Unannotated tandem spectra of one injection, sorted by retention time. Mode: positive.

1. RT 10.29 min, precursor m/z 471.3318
[
mz 81.0686 intensity 7
mz 131.0663 intensity 8
mz 153.0932 intensity 8
mz 179.1154 intensity 8
mz 264.8194 intensity 5
mz 409.1953 intensity 6
mz 428.9865 intensity 5
mz 457.2890 intensity 5
mz 469.3457 intensity 5
mz 471.3311 intensity 100
]

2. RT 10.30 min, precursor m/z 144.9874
[
mz 116.9716 intensity 3
mz 121.9662 intensity 100
mz 122.9707 intensity 2
mz 131.9614 intensity 16
]

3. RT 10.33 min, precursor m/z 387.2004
[
mz 221.0201 intensity 5
mz 283.1445 intensity 3
mz 295.1786 intensity 3
mz 296.1963 intensity 5
mz 341.1964 intensity 15
mz 342.2033 intensity 3
mz 385.2531 intensity 17
mz 385.3560 intensity 3
mz 385.3849 intensity 3
mz 387.2017 intensity 100
]

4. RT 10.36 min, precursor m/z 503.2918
[
mz 203.0213 intensity 37
mz 233.1153 intensity 32
mz 397.8983 intensity 30
mz 399.2294 intensity 40
mz 437.2177 intensity 32
mz 438.1954 intensity 35
mz 457.1243 intensity 31
mz 457.2762 intensity 56
mz 457.9291 intensity 30
mz 501.3410 intensity 100
]

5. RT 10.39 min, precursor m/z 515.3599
[
mz 178.1098 intensity 4
mz 257.2702 intensity 5
mz 286.1529 intensity 5
mz 399.2965 intensity 4
mz 472.9837 intensity 5
mz 512.2298 intensity 5
mz 512.5037 intensity 6
mz 513.3402 intensity 5
mz 513.3728 intensity 8
mz 515.3567 intensity 100
]

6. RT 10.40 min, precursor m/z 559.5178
[
mz 124.0380 intensity 3
mz 411.2900 intensity 2
mz 420.9047 intensity 3
mz 457.2809 intensity 7
mz 464.6525 intensity 2
mz 515.3170 intensity 6
mz 556.3683 intensity 6
mz 557.3247 intensity 3
mz 557.3703 intensity 4
mz 559.5204 intensity 100
]

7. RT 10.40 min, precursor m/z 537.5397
[
mz 281.2922 intensity 23
mz 282.2805 intensity 100
mz 283.2841 intensity 25
mz 299.3025 intensity 22
mz 418.1698 intensity 9
mz 466.2314 intensity 9
mz 479.3175 intensity 14
mz 489.7979 intensity 9
mz 536.0394 intensity 14
mz 537.5359 intensity 98
]

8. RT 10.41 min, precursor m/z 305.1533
[
mz 87.9775 intensity 33
mz 162.9979 intensity 19
mz 303.1463 intensity 100
]

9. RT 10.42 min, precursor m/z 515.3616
[
mz 138.9846 intensity 4
mz 256.2636 intensity 4
mz 283.2577 intensity 6
mz 316.1432 intensity 5
mz 475.2785 intensity 5
mz 483.2272 intensity 5
mz 512.3915 intensity 8
mz 512.5035 intensity 7
mz 513.5148 intensity 8
mz 515.3598 intensity 100
]

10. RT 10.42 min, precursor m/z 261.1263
[
mz 220.1486 intensity 5
mz 232.0227 intensity 7
mz 261.1299 intensity 100
]

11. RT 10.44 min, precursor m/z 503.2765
[
mz 287.2605 intensity 4
mz 294.2243 intensity 5
mz 359.1796 intensity 4
mz 403.1302 intensity 7
mz 418.9726 intensity 7
mz 437.1438 intensity 5
mz 457.2775 intensity 5
mz 501.3344 intensity 12
mz 501.3761 intensity 12
mz 503.2787 intensity 100
]

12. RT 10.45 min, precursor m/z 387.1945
[
mz 181.0578 intensity 6
mz 202.8573 intensity 7
mz 241.0961 intensity 6
mz 270.1478 intensity 5
mz 283.1520 intensity 6
mz 341.1882 intensity 27
mz 348.9758 intensity 5
mz 371.2400 intensity 5
mz 385.2598 intensity 39
mz 387.1959 intensity 100
]

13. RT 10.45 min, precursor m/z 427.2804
[
mz 90.9739 intensity 100
mz 165.0865 intensity 37
mz 190.9700 intensity 60
mz 216.9254 intensity 63
mz 226.9483 intensity 77
mz 320.1000 intensity 67
mz 386.9885 intensity 70
mz 419.4261 intensity 40
mz 425.2897 intensity 63
mz 425.3798 intensity 40
]

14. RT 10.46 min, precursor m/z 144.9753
[
mz 121.9647 intensity 100
mz 123.9630 intensity 3
mz 131.9611 intensity 22
]

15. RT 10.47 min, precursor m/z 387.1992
[
mz 151.1085 intensity 4
mz 177.0110 intensity 3
mz 256.0274 intensity 3
mz 332.0316 intensity 3
mz 339.3427 intensity 3
mz 341.1945 intensity 6
mz 342.1191 intensity 3
mz 385.2585 intensity 28
mz 385.2959 intensity 9
mz 387.1974 intensity 100
]

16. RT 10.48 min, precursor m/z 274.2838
[
mz 117.1332 intensity 100
mz 212.2353 intensity 85
mz 217.0677 intensity 52
]

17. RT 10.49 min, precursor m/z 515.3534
[
mz 95.0845 intensity 4
mz 159.1277 intensity 4
mz 249.1315 intensity 3
mz 283.2622 intensity 3
mz 390.9706 intensity 4
mz 405.9679 intensity 6
mz 512.5076 intensity 8
mz 513.3776 intensity 8
mz 513.4799 intensity 6
mz 515.3571 intensity 100
]

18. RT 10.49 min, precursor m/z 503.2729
[
mz 233.1771 intensity 36
mz 337.2203 intensity 41
mz 347.1452 intensity 27
mz 367.2785 intensity 42
mz 433.0475 intensity 29
mz 435.2906 intensity 47
mz 437.2084 intensity 27
mz 457.2832 intensity 100
mz 458.2909 intensity 30
mz 501.2978 intensity 62
]

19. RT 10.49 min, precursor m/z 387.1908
[
mz 135.1168 intensity 26
mz 180.8734 intensity 21
mz 194.8513 intensity 27
mz 221.1222 intensity 19
mz 341.1884 intensity 79
mz 341.2742 intensity 33
mz 385.1771 intensity 37
mz 385.2209 intensity 47
mz 385.2765 intensity 100
mz 385.3603 intensity 24
]

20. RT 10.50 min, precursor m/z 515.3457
[
mz 327.1993 intensity 35
mz 378.2885 intensity 35
mz 428.2668 intensity 45
mz 448.3012 intensity 37
mz 471.7955 intensity 32
mz 475.0453 intensity 38
mz 512.3831 intensity 73
mz 512.4841 intensity 54
mz 513.2735 intensity 35
mz 513.3480 intensity 100
]

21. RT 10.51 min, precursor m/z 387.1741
[
mz 128.1002 intensity 17
mz 225.1034 intensity 13
mz 279.1697 intensity 14
mz 283.1488 intensity 13
mz 286.1340 intensity 15
mz 286.2392 intensity 18
mz 351.2036 intensity 13
mz 384.1939 intensity 15
mz 385.2129 intensity 21
mz 385.2596 intensity 100
]

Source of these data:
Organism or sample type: Homo sapiens
Instrument: maXis
Study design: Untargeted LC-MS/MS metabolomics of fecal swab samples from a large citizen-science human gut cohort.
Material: feces
Clinical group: healthy
Extract: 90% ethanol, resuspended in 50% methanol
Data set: AmericanGut3K dataset
